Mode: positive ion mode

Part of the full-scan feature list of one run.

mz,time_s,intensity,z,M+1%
215.130,1029,2.5e1,-,-
654.612,1029,2.3e1,-,-
399.316,1030,3.2e1,-,-
602.570,1030,2.9e1,-,-
666.689,1030,2.2e1,-,-
700.224,1030,2.2e1,-,-
558.510,1030,1.7e1,-,-
618.604,1031,3.4e1,-,-
607.596,1031,3.2e1,-,-
548.521,1031,3.1e1,-,-
678.686,1031,2.7e1,-,-
487.372,1031,2.5e1,-,-
581.584,1031,1.9e1,-,-
494.472,1031,1.4e1,-,-
136.025,1031,1.0e1,-,-
112.092,1031,1.0e1,-,-
648.643,1032,3.5e1,-,-
616.577,1032,3.3e1,-,-
600.557,1032,2.5e1,-,-
523.505,1032,1.8e1,-,-
585.515,1032,1.0e1,-,-
609.605,1033,3.2e1,-,-
391.291,1033,2.6e1,1,42
586.523,1033,2.5e1,-,-
561.522,1033,2.4e1,-,-
537.524,1033,2.0e1,-,-
518.468,1033,1.1e1,-,-
530.476,1033,7.1e0,-,-
158.966,1033,2.6e1,-,-
595.603,1033,2.5e1,-,-
698.669,1033,1.5e1,-,-
521.483,1033,1.3e1,-,-
525.542,1033,1.3e1,-,-
538.545,1034,3.0e1,-,-
355.292,1034,2.5e1,-,-
714.695,1034,1.3e1,-,-
668.623,1034,1.2e1,-,-
243.118,1034,7.1e0,-,-
716.687,1034,2.1e1,-,-
575.550,1035,2.1e1,-,-
670.630,1035,1.4e1,-,-
149.930,1035,1.4e1,-,-
689.660,1035,1.4e1,-,-
158.971,1035,2.3e1,-,-
129.993,1035,2.2e1,-,-
506.478,1035,1.7e1,-,-
444.334,1035,1.6e1,-,-
518.480,1035,1.5e1,-,-
559.498,1035,1.4e1,-,-
105.961,1035,1.0e1,-,-
660.639,1036,3.0e1,-,-
539.544,1036,2.2e1,-,-
391.301,1036,2.0e1,-,-
696.656,1036,1.0e1,-,-
495.459,1036,9.1e0,-,-
633.624,1036,2.5e1,-,-
678.695,1036,2.4e1,-,-
525.511,1036,1.9e1,-,-
520.490,1036,1.6e1,-,-
691.525,1036,1.0e1,-,-
112.091,1037,1.0e1,-,-
611.665,1037,9.9e0,-,-
522.503,1037,2.1e1,-,-
623.630,1037,2.1e1,-,-
686.674,1037,1.9e1,-,-
645.636,1037,1.5e1,-,-
586.532,1037,1.4e1,-,-
613.549,1037,1.4e1,-,-
304.984,1037,1.0e1,-,-
630.589,1038,3.3e1,-,-
562.538,1038,2.9e1,-,-
624.649,1038,2.6e1,-,-
607.597,1038,2.5e1,-,-
215.130,1038,2.4e1,-,-
619.459,1038,1.4e1,-,-
226.953,1039,3.1e1,-,-
616.584,1039,2.8e1,-,-
505.442,1039,1.1e1,-,-
479.420,1039,8.1e0,-,-
413.282,1039,3.3e1,-,-
591.557,1039,3.0e1,-,-
550.534,1039,2.9e1,-,-
572.527,1039,2.1e1,-,-
421.347,1039,1.2e1,-,-
573.519,1040,1.8e1,-,-
558.527,1040,1.5e1,-,-
659.602,1040,1.5e1,-,-
530.463,1040,1.3e1,-,-
521.482,1040,1.2e1,-,-
355.289,1040,3.1e1,-,-
675.640,1040,1.7e1,-,-
145.985,1040,9.8e0,-,-
624.640,1041,3.5e1,-,-
531.407,1041,3.2e1,-,-
688.686,1041,2.0e1,-,-
147.937,1041,1.6e1,-,-
630.599,1041,2.7e1,-,-
595.597,1041,2.6e1,-,-
536.515,1041,2.5e1,-,-
527.546,1041,9.1e0,-,-
